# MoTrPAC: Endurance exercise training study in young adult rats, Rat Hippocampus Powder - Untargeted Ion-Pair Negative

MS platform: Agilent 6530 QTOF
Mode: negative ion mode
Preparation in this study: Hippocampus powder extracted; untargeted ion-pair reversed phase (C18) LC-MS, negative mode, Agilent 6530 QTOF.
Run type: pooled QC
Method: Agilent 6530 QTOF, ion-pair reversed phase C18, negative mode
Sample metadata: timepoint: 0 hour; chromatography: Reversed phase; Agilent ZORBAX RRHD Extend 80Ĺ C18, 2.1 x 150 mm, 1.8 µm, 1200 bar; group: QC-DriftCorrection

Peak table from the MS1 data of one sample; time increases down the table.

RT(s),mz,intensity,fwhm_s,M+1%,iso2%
512,102.172,1.6e3,7,-,-
512,79.149,1.6e3,5,-,-
512,91.794,1.4e3,5,-,-
512,81.753,1.4e3,4,-,-
512,124.456,1.2e3,4,-,-
512,78.961,1.2e3,9,-,-
512,80.446,1.2e3,6,-,-
512,63.132,1.2e3,7,-,-
512,127.431,9.6e2,5,-,-
512,666.105,7.8e2,6,-,-
513,61.062,3.2e3,5,-,-
513,61.114,2.6e3,6,-,-
513,61.696,2.5e3,7,-,-
513,61.221,2.3e3,7,-,-
513,80.565,2.1e3,6,-,-
513,124.244,2.0e3,5,-,-
513,102.237,1.9e3,5,-,-
513,62.226,1.6e3,6,-,-
513,60.824,1.5e3,5,-,-
513,102.107,1.4e3,5,-,-
513,1054.199,1.4e3,7,-,-
513,368.038,1.2e3,13,-,-
513,125.516,1.2e3,5,-,-
513,52.927,1.1e3,7,-,-
513,732.081,1.1e3,13,-,-
513,63.533,1.0e3,7,-,-
513,63.079,8.9e2,5,-,-
513,1168.065,6.6e2,9,-,-
514,1160.140,3.3e3,11,46,-
514,587.148,3.2e3,8,30,-
514,1070.152,3.1e3,9,-,-
514,63.454,3.0e3,8,-,-
514,888.634,2.4e3,6,73,-
514,62.333,1.9e3,7,-,-
514,63.293,1.8e3,7,-,-
514,62.174,1.5e3,8,-,-
514,81.931,1.4e3,6,-,-
514,65.232,1.4e3,7,-,-
514,63.372,1.3e3,6,-,-
514,65.072,1.3e3,7,-,-
514,62.973,9.9e2,7,-,-
514,51.300,9.7e2,6,-,-
514,51.228,9.6e2,7,-,-
514,956.193,9.0e2,5,-,-
514,60.274,8.7e2,5,-,-
515,1096.103,3.3e3,10,59,70
515,1081.142,2.7e3,11,74,-
515,504.046,1.9e3,12,-,-
515,896.619,1.7e3,9,65,-
515,1060.161,1.5e3,7,-,-
515,900.124,1.2e3,11,-,-
515,65.397,1.2e3,8,-,-
515,54.652,1.1e3,8,-,-
515,56.245,1.1e3,9,-,-
515,516.052,1.1e3,10,-,-
515,809.061,9.3e2,10,-,-
515,65.830,9.2e2,6,-,-
515,461.999,8.8e2,11,-,-
515,54.500,8.4e2,6,-,-
516,444.029,3.1e3,11,-,-
516,1182.120,2.8e3,7,42,-
516,1084.648,2.8e3,5,-,-
516,1106.128,2.5e3,8,-,-
516,794.061,2.5e3,8,39,-
516,409.052,2.3e3,10,-,-
516,1118.084,1.6e3,12,-,-
516,670.092,1.4e3,11,-,-
516,953.146,1.2e3,12,-,-
516,1162.084,9.8e2,11,-,-
516,1035.147,7.0e2,6,-,-
517,510.062,3.0e3,10,24,-
517,526.029,2.7e3,8,-,-
517,513.036,2.3e3,7,-,-
517,816.051,2.2e3,8,-,-
517,835.058,1.9e3,8,-,-
517,819.086,1.7e3,15,-,-
517,753.058,1.0e3,11,-,-
517,1120.083,7.3e2,9,-,-
517,1017.158,7.2e2,9,-,-
518,546.065,2.8e3,6,-,-
518,606.086,2.6e3,13,-,-
518,1163.104,2.5e3,7,48,-
518,450.042,2.3e3,14,-,-
518,1185.094,1.9e3,8,62,-
518,608.029,1.4e3,6,-,-
518,822.061,1.4e3,10,-,-
518,516.012,1.4e3,9,-,-
518,1122.096,1.2e3,5,-,-
518,568.047,1.1e3,4,-,-
518,915.111,1.1e3,4,57,-
518,937.089,1.0e3,6,-,-
518,690.031,9.0e2,10,-,-
518,617.022,6.9e2,18,-,-
519,885.056,2.2e3,14,42,-
519,532.044,2.1e3,9,-,-
519,535.017,1.6e3,9,-,-
519,1011.310,1.4e3,12,-,-
519,1191.105,1.0e3,9,-,-
519,529.007,9.4e2,8,-,-
519,901.030,8.9e2,9,-,-
519,693.009,8.5e2,8,-,-
519,986.007,7.3e2,8,-,-
520,535.020,1.2e3,9,-,-
520,970.033,1.1e3,8,-,-
520,1107.129,1.1e3,13,-,-
520,1055.008,9.4e2,7,-,-
521,1096.289,8.1e2,8,-,-
521,942.332,6.9e2,4,-,-
522,557.281,1.7e3,7,32,-
523,879.037,8.5e2,10,-,-
523,1076.988,7.0e2,6,-,-
526,130.944,1.1e3,23,-,-
527,608.099,8.2e2,7,-,-
529,517.286,2.4e3,7,-,-
531,59.015,1.2e3,7,-,-
534,955.972,3.1e3,5,-,-
534,1036.009,2.8e3,3,-,-
534,1051.949,2.6e3,4,42,-
534,1062.024,6.8e2,9,-,-
535,115.004,7.1e2,4,-,-
538,601.307,3.1e3,6,29,-
538,61.990,2.2e3,7,-,-
538,675.109,1.1e3,4,-,-
539,506.158,3.0e3,5,-,-
539,996.169,1.9e3,6,-,-
539,753.083,1.8e3,3,-,-
539,740.087,1.1e3,5,-,-
539,734.066,9.3e2,13,-,-
539,604.281,9.1e2,3,-,-
540,306.076,2.6e3,9,-,-
540,671.080,2.2e3,4,37,-
540,844.358,1.9e3,10,54,-
540,731.103,1.3e3,13,-,-
540,948.176,9.9e2,10,-,-
540,871.174,8.3e2,10,-,-
540,1119.312,7.3e2,4,-,-
540,637.128,7.1e2,9,-,-
541,802.311,1.2e3,14,-,-
543,275.091,1.7e3,9,-,-
543,1092.753,6.7e2,9,-,-
544,667.064,2.1e3,11,38,68
544,1090.752,1.1e3,9,96,-
544,482.102,9.5e2,8,-,-
544,739.024,7.5e2,10,-,-
545,261.074,2.3e3,7,-,-
545,773.197,2.0e3,8,44,-
545,712.075,1.8e3,10,61,-
545,636.130,1.8e3,11,-,-
545,652.170,1.0e3,9,-,-
545,909.220,7.4e2,5,-,-
546,561.314,1.5e3,8,-,-
546,974.203,1.5e3,12,60,-
546,247.057,1.4e3,9,-,-
546,928.210,9.2e2,7,-,-
546,1101.740,8.3e2,10,83,-
546,733.049,8.1e2,10,-,-
546,895.210,7.8e2,8,-,-
547,1007.238,1.3e3,5,-,-
547,881.189,1.2e3,6,-,-
547,1166.275,1.2e3,6,67,-
547,903.173,1.2e3,5,-,-
547,996.183,1.1e3,4,-,-
547,661.130,1.0e3,8,-,-
548,1097.255,8.0e2,5,-,-
548,1029.220,7.4e2,5,-,-
549,485.104,9.4e2,5,-,-
549,762.069,7.6e2,5,-,-
549,756.055,7.1e2,7,-,-
550,1038.022,3.1e3,7,40,-
550,279.009,7.8e2,4,-,-
551,117.020,1.4e3,8,-,-
551,1148.220,8.8e2,4,74,-
551,1170.200,8.3e2,6,94,-
552,564.065,7.6e2,5,-,-
552,942.131,7.3e2,7,-,-
552,1116.129,7.2e2,8,-,-
553,1033.216,3.5e3,6,37,-
553,304.062,2.5e3,5,-,-
553,958.140,1.2e3,5,-,-
553,1071.169,8.7e2,5,-,-
554,1054.172,2.8e3,5,-,-
554,557.091,2.4e3,8,-,-
554,629.134,2.1e3,6,-,-
554,1001.144,1.8e3,5,-,-
554,979.161,1.0e3,5,-,-
554,1093.138,8.6e2,5,-,-
554,747.104,8.0e2,6,-,-
554,1095.159,7.9e2,3,-,-
555,1098.135,3.3e3,5,-,-
555,676.065,2.9e3,6,-,-
555,866.139,2.9e3,8,37,98
555,1077.176,2.7e3,7,48,-
555,236.024,2.7e3,5,-,-
555,768.128,2.6e3,6,-,-
555,909.082,2.0e3,4,-,-
555,421.065,2.0e3,5,-,-
555,1120.118,1.9e3,5,38,-
555,1099.152,1.5e3,7,-,-
555,888.121,1.0e3,10,75,-
555,881.089,1.0e3,5,-,-
555,860.131,1.0e3,8,-,-
555,210.029,9.3e2,7,-,-
555,882.111,7.0e2,8,-,-
555,1023.127,6.9e2,4,-,-
556,648.307,1.5e3,5,-,-
556,1142.097,1.1e3,6,85,-
556,790.109,1.1e3,6,-,-
556,718.145,7.7e2,4,-,-
556,1037.218,6.6e2,5,-,-
557,1101.159,1.5e3,4,57,-
557,1193.212,8.0e2,10,-,-
558,61.989,2.8e3,7,-,-
558,859.068,2.6e3,4,36,-
558,1048.121,1.9e3,4,-,-
558,1026.141,1.9e3,4,-,-
558,960.202,1.8e3,5,-,-
558,931.132,1.6e3,5,29,-
558,1070.101,1.3e3,4,-,-
559,820.047,3.0e3,6,-,-
559,711.030,1.6e3,4,-,-
559,720.098,1.6e3,5,-,-
559,717.123,1.3e3,5,-,-
559,814.042,6.8e2,7,-,-
560,689.047,2.9e3,5,26,-
560,934.094,1.3e3,6,41,-
560,951.132,1.3e3,4,-,-
560,1191.034,1.1e3,5,-,-
560,603.003,8.8e2,5,-,-
560,840.090,6.7e2,7,-,-
561,133.015,1.7e3,5,-,-
561,1177.198,1.5e3,10,57,-
561,1197.046,1.5e3,6,45,-
561,1054.019,1.3e3,6,-,-
562,1169.058,1.0e3,6,-,-
562,1003.073,8.0e2,9,-,-
562,726.032,7.9e2,10,-,-
563,1175.065,3.2e3,8,55,-
563,981.088,3.1e3,6,30,-
563,664.973,1.5e3,4,-,-
563,839.091,1.3e3,11,-,-
563,593.205,9.7e2,5,-,-
563,928.100,7.3e2,10,-,-
564,778.047,2.3e3,5,-,-
564,912.113,9.3e2,11,-,-
565,819.073,3.4e3,7,37,19
565,837.042,1.2e3,6,-,-
565,1142.116,1.1e3,6,-,-
565,800.038,1.0e3,4,-,-
566,994.116,2.1e3,6,49,-
566,643.117,1.7e3,8,-,-
566,841.061,1.6e3,6,-,-
566,1016.098,1.6e3,9,43,37
567,1095.043,2.9e3,13,26,-
567,535.037,2.7e3,7,31,-
567,953.134,2.0e3,10,50,-
567,931.158,1.8e3,7,-,-
567,782.139,1.7e3,10,-,-
567,1044.098,9.4e2,8,-,-
567,890.137,7.2e2,4,-,-
567,706.088,6.8e2,5,-,-
568,742.115,1.9e3,6,-,-
568,580.057,1.3e3,9,42,71
568,975.116,1.3e3,10,97,33
568,1038.084,1.1e3,9,-,-
568,1036.316,9.5e2,6,-,-
568,755.110,8.0e2,8,63,-
568,540.052,7.9e2,5,-,-
569,346.056,1.9e3,12,-,-
569,543.086,1.2e3,9,-,-
569,754.053,6.8e2,4,-,-
570,302.100,2.6e3,7,-,-
570,499.130,2.2e3,6,-,-
570,521.106,2.1e3,12,-,-
570,732.068,1.3e3,9,-,-
570,718.140,1.2e3,5,-,-
570,783.142,6.8e2,9,-,-
570,505.058,6.8e2,8,-,-
570,783.103,6.8e2,8,-,-
571,1000.111,2.9e3,5,-,-
571,937.148,1.7e3,4,65,-
571,740.118,1.3e3,8,41,-
571,387.044,1.3e3,11,-,-
571,759.114,1.2e3,7,-,-
571,915.165,9.5e2,5,-,-
571,710.039,9.2e2,8,-,-
571,799.070,8.0e2,4,-,-
571,959.128,7.7e2,9,-,-
571,960.131,7.7e2,5,-,-
571,978.121,7.6e2,5,-,-
571,546.108,7.2e2,9,-,-
572,686.123,3.6e3,6,27,-
572,1004.118,2.9e3,5,38,-
572,1028.104,2.7e3,7,39,-
572,415.035,2.5e3,7,-,-
572,612.065,2.4e3,6,-,-
572,1026.098,1.3e3,6,44,-
572,907.073,1.3e3,6,-,-
572,998.100,1.1e3,8,-,-
572,1126.083,1.0e3,5,-,-
572,1044.080,9.1e2,5,-,-
572,1156.158,8.3e2,7,-,-
572,831.070,7.9e2,6,-,-
572,929.053,7.3e2,9,-,-
572,689.361,6.9e2,9,-,-
573,1177.152,1.5e3,5,-,-
573,708.106,9.3e2,7,-,-
573,935.140,8.0e2,6,-,-
573,602.037,7.9e2,7,-,-
573,673.050,6.7e2,7,-,-
573,818.079,6.7e2,7,-,-
574,653.080,1.5e3,5,-,-
574,894.068,9.4e2,4,-,-
574,675.062,8.7e2,6,-,-
574,478.031,8.0e2,6,-,-
575,456.049,1.3e3,7,-,-
575,610.057,8.8e2,5,-,-
576,799.056,6.9e2,7,-,-
577,777.074,2.7e3,5,38,-
577,1169.123,1.3e3,7,-,-
577,1147.145,1.3e3,5,-,-
577,974.104,1.0e3,6,-,-
577,1005.046,7.2e2,4,-,-
577,1193.109,7.0e2,7,-,-
578,497.101,2.2e3,5,40,-
578,1177.071,1.5e3,7,59,-
578,1192.194,1.2e3,6,-,-
578,709.033,1.1e3,7,-,-
579,1183.082,3.3e3,4,28,-
579,736.361,3.1e3,7,31,-
579,856.071,2.4e3,6,-,-
579,1084.089,2.2e3,5,57,-
579,665.022,1.9e3,9,-,-
579,878.052,1.6e3,5,-,-
579,832.033,1.5e3,6,-,-
579,927.105,1.3e3,7,45,-
579,961.084,1.3e3,7,-,-
579,1155.089,1.2e3,5,-,-
579,905.125,1.1e3,8,-,-
579,886.451,1.0e3,4,-,-
579,659.113,9.2e2,5,-,-
579,678.022,7.7e2,9,-,-
579,1191.096,7.5e2,7,-,-
579,547.000,7.1e2,5,-,-
579,862.052,7.0e2,4,-,-
580,834.088,3.6e3,5,37,-
580,525.019,3.5e3,6,-,-
580,590.091,3.0e3,8,-,-
580,135.030,2.6e3,5,-,-
580,687.050,2.6e3,8,37,-
580,382.100,1.8e3,6,-,-
580,682.128,1.5e3,12,-,-
580,804.041,1.2e3,4,-,-
580,927.115,1.2e3,7,-,-
580,939.107,1.1e3,6,-,-
580,884.139,9.2e2,9,-,-
580,900.034,8.9e2,5,-,-
580,968.047,8.8e2,5,-,-
580,1170.212,8.5e2,6,91,-
580,1128.056,7.3e2,8,-,-
581,1130.072,1.6e3,4,-,-
581,917.121,1.6e3,5,-,-
581,672.020,1.4e3,5,-,-
581,138.971,1.3e3,7,-,-
581,1152.056,1.3e3,7,-,-
581,906.124,1.3e3,7,-,-
581,1067.035,1.2e3,5,-,-
581,982.021,8.8e2,13,-,-
581,984.998,8.4e2,19,-,-
582,962.069,2.8e3,7,43,-
582,1108.093,1.5e3,6,41,34
582,718.040,1.4e3,5,-,-
582,574.059,1.1e3,8,-,-
582,694.005,1.0e3,4,-,-
582,801.071,9.8e2,6,-,-
582,1069.067,8.6e2,4,-,-
582,1137.152,8.5e2,5,-,-
582,632.998,7.9e2,5,-,-
582,1039.044,7.7e2,5,-,-
582,1054.169,6.9e2,6,-,-
583,442.017,3.4e3,7,14,-
583,907.024,3.3e3,6,-,-
583,868.000,2.8e3,5,27,-
583,146.966,1.8e3,5,-,-
583,929.009,1.4e3,5,-,-
583,591.095,1.3e3,7,-,-
583,1006.032,1.2e3,4,-,-
583,985.052,1.0e3,7,-,-
583,464.000,8.5e2,6,-,-
583,1159.135,7.1e2,5,-,-
584,846.022,2.9e3,6,43,-
584,504.078,2.2e3,6,-,-
584,678.096,1.9e3,8,32,-
584,696.368,1.7e3,6,-,-
584,889.981,1.7e3,4,-,-
584,402.996,1.5e3,6,-,-
584,716.108,8.5e2,11,-,-
584,984.384,8.0e2,5,-,-
585,693.392,3.5e3,6,37,21
585,61.989,3.1e3,12,-,-
585,806.997,1.3e3,5,-,-
